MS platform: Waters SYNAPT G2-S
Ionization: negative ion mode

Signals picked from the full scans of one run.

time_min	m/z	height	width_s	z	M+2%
4.91	441.171	2.7e3	5	1	-
4.91	336.006	2.5e3	23	-	-
4.91	509.100	8.0e2	5	-	-
4.91	457.137	7.5e2	4	-	-
4.91	748.377	5.7e2	4	-	-
4.91	471.151	5.2e2	4	-	-
4.91	515.114	4.8e2	4	-	-
4.91	242.139	4.7e2	4	-	-
4.91	453.957	4.3e2	16	-	-
4.91	607.066	4.2e2	3	-	-
4.91	391.195	4.1e2	4	-	-
4.91	333.690	3.2e2	9	-	-
4.91	419.190	3.0e2	5	-	-
4.91	439.159	2.9e2	7	-	-
4.91	400.997	2.3e2	7	-	-
4.91	468.926	2.3e2	10	-	-
4.91	367.786	2.1e2	64	-	-
4.93	425.179	2.4e3	6	1	-
4.93	323.160	2.3e3	5	-	-
4.93	224.047	1.0e3	21	-	-
4.93	333.566	3.2e2	9	-	-
4.93	179.056	2.7e2	8	-	-
4.93	253.592	2.5e2	7	-	-
4.95	263.128	2.2e3	6	1	-
4.95	223.040	8.8e2	30	-	-
4.95	273.170	8.8e2	5	-	-
4.95	688.996	4.5e2	16	1	-
4.95	252.042	3.7e2	20	-	-
4.95	333.641	3.2e2	15	-	-
4.95	219.139	2.6e2	5	-	-
4.98	240.124	2.5e3	6	-	-
4.98	452.953	2.1e3	25	-	-
4.98	209.060	7.4e2	28	1	-
4.98	429.212	4.2e2	8	-	-
4.98	454.953	3.8e2	14	-	-
4.98	333.629	3.4e2	21	-	-
4.98	514.923	2.9e2	19	-	-
4.98	509.027	2.6e2	9	-	-
4.98	333.082	2.5e2	19	3	-
4.98	256.056	2.4e2	19	-	-
